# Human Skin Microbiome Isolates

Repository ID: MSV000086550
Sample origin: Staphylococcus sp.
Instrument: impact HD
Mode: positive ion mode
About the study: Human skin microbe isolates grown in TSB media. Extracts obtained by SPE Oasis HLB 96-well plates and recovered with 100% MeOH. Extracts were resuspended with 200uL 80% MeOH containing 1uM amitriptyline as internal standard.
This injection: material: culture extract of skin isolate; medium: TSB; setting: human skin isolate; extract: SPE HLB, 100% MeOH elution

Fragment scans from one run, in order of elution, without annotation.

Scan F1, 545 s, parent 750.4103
693.3498:4 709.3815:100 710.3856:59 711.3821:57 712.3855:18 713.3791:4

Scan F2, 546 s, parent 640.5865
223.0465:3 255.2166:32 256.2212:7 283.2489:100 284.2544:20 285.2520:3 311.2833:31 312.2874:6 640.5833:13

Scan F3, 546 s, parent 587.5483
117.9305:4 137.1059:4 255.2161:11 283.2523:6 529.3830:6 530.3835:7 558.0110:11 584.2683:5 585.3358:5 585.4483:67 585.5197:6 586.0457:6 587.5474:100

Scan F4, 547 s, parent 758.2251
147.0406:12 149.0198:24 167.0324:29 221.0660:14 225.0250:25 239.0779:36 281.0372:29 299.0486:100 300.0495:28 301.0475:13 341.0074:15 355.0600:27 359.0194:49 360.0195:24 361.0173:13 415.0294:32 429.0820:20 503.1015:19

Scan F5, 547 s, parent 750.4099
311.2846:4 709.3817:100 710.3865:48 711.3829:50 712.3842:20 713.3881:4

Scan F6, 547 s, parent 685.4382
163.9823:3 194.9815:14 239.0844:3 283.2493:5 284.2657:4 297.2656:4 298.2716:4 311.2823:12 359.0204:3 495.4339:7 523.4720:3 545.4583:5 619.5175:3 682.2767:4 682.6297:3 683.4494:5 683.6376:8 685.4377:100

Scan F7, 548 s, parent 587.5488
116.0458:5 199.1474:8 227.1858:5 255.2193:12 279.1003:5 437.1935:4 475.9921:6 529.3907:10 530.3901:7 558.0128:23 584.2580:5 584.3325:4 584.5183:7 585.2748:6 585.4469:100 587.5477:96

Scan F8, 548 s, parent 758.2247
149.0201:24 167.0331:30 221.0658:13 225.0247:22 239.0776:33 281.0372:30 299.0486:100 300.0498:24 301.0465:16 341.0065:16 344.9678:16 355.0605:26 359.0190:50 360.0192:19 415.0308:23 416.0318:13 429.0809:20 503.1022:17

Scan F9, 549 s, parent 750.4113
283.2519:5 311.2838:4 709.3835:100 710.3865:54 711.3815:58 712.3823:21 713.3853:5

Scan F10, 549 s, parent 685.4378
194.9804:12 225.0232:4 297.2692:3 311.2847:13 495.4334:10 523.4670:5 524.4847:3 643.4226:3 682.2803:4 682.6429:5 683.4191:7 683.6414:4 685.4383:100

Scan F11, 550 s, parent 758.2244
149.0200:28 167.0314:33 221.0660:17 225.0261:28 239.0788:38 281.0370:31 299.0490:100 300.0492:22 301.0482:14 341.0078:13 344.9651:13 355.0600:26 356.0608:13 359.0194:56 360.0213:21 415.0302:27 429.0813:23 503.1032:18

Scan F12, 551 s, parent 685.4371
105.0403:7 122.0689:6 163.9848:6 194.9834:12 297.2667:10 311.2833:15 312.2816:4 495.4365:4 565.5128:4 682.6436:4 683.4161:5 683.6341:9 685.4346:100

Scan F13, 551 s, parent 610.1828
73.0112:11 149.0206:27 221.0690:13 239.0771:44 240.0789:12 255.2148:74 256.2205:15 266.9863:14 281.0379:14 283.2484:41 284.9980:36 285.9971:17 299.0482:53 355.0598:100 356.0616:30 357.0569:14 373.0708:14 418.9942:11

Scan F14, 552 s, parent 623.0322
289.9300:5 290.9156:4 331.9427:10 333.9382:4 351.9503:7 353.9449:4 393.9630:20 395.9567:5 413.9697:15 415.9665:14 455.9831:18 457.9763:6 475.9888:18 477.9853:40 540.0046:100 541.0071:8 558.0140:31 623.0319:84

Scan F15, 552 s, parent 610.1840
149.0184:13 167.0350:20 221.0668:26 239.0787:37 240.0769:17 255.2162:51 266.9837:13 283.2485:61 284.9940:54 285.9972:21 299.0505:48 310.3016:13 355.0610:100 356.0591:48 357.0559:26 400.9832:18 415.0284:13 418.9900:17

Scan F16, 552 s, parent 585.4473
255.2195:7 256.2238:5 263.1201:5 283.2523:3 311.2794:7 368.3425:4 529.3911:4 558.0093:10 583.2722:17 585.4468:100

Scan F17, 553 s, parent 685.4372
105.0413:5 120.9376:4 122.0687:4 163.9850:3 194.9826:22 237.0947:4 297.2660:10 311.2840:13 495.4407:6 523.4678:4 565.5150:6 566.5249:5 587.4951:5 683.3615:4 683.4284:7 683.5577:4 683.6287:4 685.4364:100

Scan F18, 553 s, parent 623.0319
287.9341:5 289.9305:8 329.9471:5 331.9436:14 351.9497:9 393.9636:25 395.9597:6 413.9692:16 415.9666:13 455.9832:20 457.9792:6 475.9881:27 477.9848:40 478.9867:5 540.0035:100 541.0070:10 558.0145:35 623.0317:81

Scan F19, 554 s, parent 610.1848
149.0208:17 167.0342:22 221.0718:22 239.0790:44 255.2157:49 266.9850:15 281.0349:12 283.2510:68 284.9958:48 285.9964:14 299.0508:64 300.0508:14 301.0480:12 344.9679:16 355.0593:100 356.0622:53 357.0547:25 418.9868:15

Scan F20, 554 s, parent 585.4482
199.1498:8 255.2183:13 256.2167:4 283.2532:9 311.2798:12 529.3785:5 530.4031:4 558.0166:5 582.5539:4 583.2744:20 583.3473:4 585.4472:100

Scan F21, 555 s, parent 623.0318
269.9223:5 287.9347:5 289.9295:8 290.9148:5 331.9437:12 351.9510:8 353.9471:6 393.9627:19 413.9702:15 415.9670:14 455.9842:16 457.9809:7 475.9895:21 477.9851:40 540.0042:100 541.0041:11 558.0150:32 623.0311:91

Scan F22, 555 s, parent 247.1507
83.0261:4 98.0285:4 107.0296:11 120.0514:4 124.0590:100 125.0609:8 148.0622:31 154.0508:5 165.0909:4

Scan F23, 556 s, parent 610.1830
149.0189:30 167.0333:18 221.0667:23 222.0651:15 239.0757:58 255.2178:44 266.9831:20 281.0369:14 283.2508:57 284.9965:60 285.9971:12 299.0491:53 300.0495:14 355.0603:100 356.0609:45 357.0591:26 400.9777:14 418.9915:30

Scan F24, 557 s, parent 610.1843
149.0205:23 167.0309:34 221.0664:17 239.0780:51 255.2169:47 266.9823:19 281.0410:12 283.2496:40 284.9949:52 285.9986:13 299.0488:65 300.0503:22 355.0604:100 356.0605:39 357.0577:28 400.9744:16 415.0304:16 418.9890:15

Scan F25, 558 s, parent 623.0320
289.9299:7 291.9249:5 331.9431:13 351.9510:8 353.9463:5 373.9560:6 393.9627:24 395.9598:5 413.9708:15 415.9660:14 455.9822:21 457.9785:8 475.9889:21 477.9857:41 540.0045:100 541.0063:8 558.0145:33 623.0312:89

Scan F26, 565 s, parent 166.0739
83.0269:11 103.0225:17 107.0305:16 120.0522:14 121.0479:5 124.0603:100 125.0614:12 166.0769:5

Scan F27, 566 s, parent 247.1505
83.0272:5 107.0303:10 124.0592:100 125.0633:6 148.0619:26 165.0899:8

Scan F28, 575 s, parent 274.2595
84.0466:7 88.0428:15 106.0557:14 230.2280:7 233.1123:5 254.2312:20 255.2374:5 256.2466:12 257.2551:5 274.2596:100

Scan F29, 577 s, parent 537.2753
70.0292:18 102.0233:10 120.0533:19 129.0756:47 136.0491:14 169.1100:40 181.0766:11 197.1071:12 217.1137:27 226.1374:21 240.1184:16 263.1230:100 264.1275:22 302.1585:12 326.1585:12 372.1514:9 389.1776:14 389.2068:11

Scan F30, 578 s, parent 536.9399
70.0294:41 84.0478:24 115.0567:10 120.0523:21 129.0753:43 136.0492:19 155.0583:11 166.0624:14 169.1118:34 197.1068:16 217.1158:18 226.1393:23 240.1166:14 245.1121:17 263.1241:100 264.1272:18 326.1626:16 389.1752:18

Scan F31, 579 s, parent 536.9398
70.0290:31 84.0466:24 120.0524:27 127.0598:13 129.0754:47 136.0495:14 155.0559:10 166.0624:11 169.1112:28 181.0751:12 197.1097:14 217.1150:14 226.1379:31 240.1170:17 245.1110:15 263.1235:100 264.1261:21 389.1756:12

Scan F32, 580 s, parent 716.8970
86.0636:59 120.0527:23 127.0594:20 129.0750:42 155.0565:21 171.0528:40 176.0152:89 189.0668:22 201.1039:36 226.1007:29 229.1009:21 247.0593:100 258.0931:28 284.1466:24 286.1256:29 318.0991:37 415.1139:24 433.1345:31

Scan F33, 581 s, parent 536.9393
70.0296:35 84.0476:28 120.0531:23 129.0755:52 136.0478:22 143.0931:15 155.0577:15 169.1101:29 171.0532:21 197.1081:25 217.1153:16 226.1369:33 233.1111:14 240.1172:27 245.1127:14 263.1246:100 264.1274:19 389.1813:21

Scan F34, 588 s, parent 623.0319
269.9218:5 287.9350:5 289.9298:7 290.9149:5 331.9434:13 351.9510:9 353.9463:6 393.9626:22 413.9703:14 415.9658:13 455.9826:22 457.9800:6 475.9892:24 477.9853:35 540.0032:100 541.0064:8 558.0143:31 623.0314:74

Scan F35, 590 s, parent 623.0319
269.9214:5 289.9302:7 331.9429:12 333.9398:4 351.9494:9 353.9468:4 373.9557:5 393.9633:21 413.9703:14 415.9663:13 455.9819:20 457.9775:5 475.9892:22 477.9848:35 540.0035:100 541.0050:8 558.0150:32 623.0314:85

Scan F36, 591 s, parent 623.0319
287.9348:5 289.9297:6 331.9424:11 351.9507:8 353.9464:4 373.9543:4 393.9635:23 395.9590:4 413.9700:14 415.9661:13 455.9830:18 457.9783:6 475.9900:23 477.9852:39 540.0038:100 541.0068:9 558.0140:33 623.0320:81

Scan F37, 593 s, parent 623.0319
125.9638:4 289.9301:7 290.9153:5 331.9429:14 333.9394:4 351.9506:7 373.9557:5 393.9629:22 413.9702:13 415.9657:14 455.9815:18 457.9771:7 475.9892:21 477.9846:38 540.0035:100 541.0057:9 558.0143:34 623.0311:85

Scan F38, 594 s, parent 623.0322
269.9224:5 287.9330:5 289.9303:7 290.9135:6 331.9423:14 351.9503:11 393.9632:26 395.9594:5 413.9697:15 415.9663:15 455.9824:21 457.9776:6 475.9894:24 477.9845:40 540.0038:100 541.0068:10 558.0148:33 623.0322:85

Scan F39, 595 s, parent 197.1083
70.0294:31 70.9221:21 72.9021:38 90.9157:13 98.0266:26 98.9444:18 111.9559:15 114.9198:20 116.9549:18 124.0839:36 132.9311:91 142.9289:49 150.9438:99 153.0403:20 154.0493:100 155.9501:12 169.1125:29 197.1084:28

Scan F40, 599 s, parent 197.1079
70.0296:47 72.0463:11 72.9018:28 98.0285:42 98.9441:30 114.9185:14 124.0836:52 124.9899:15 126.0513:14 132.9317:70 142.9284:12 150.9429:65 153.0420:13 154.0490:100 155.0540:11 155.9479:10 169.1103:38 197.1081:26

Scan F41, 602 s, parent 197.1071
70.0297:75 70.9221:14 72.0458:26 72.9022:25 98.0282:48 98.9440:20 108.9281:11 111.9541:18 124.0832:45 124.9903:13 132.9310:78 141.1114:17 150.9429:28 153.0406:18 154.0487:100 155.9506:13 169.1113:14 197.1065:29
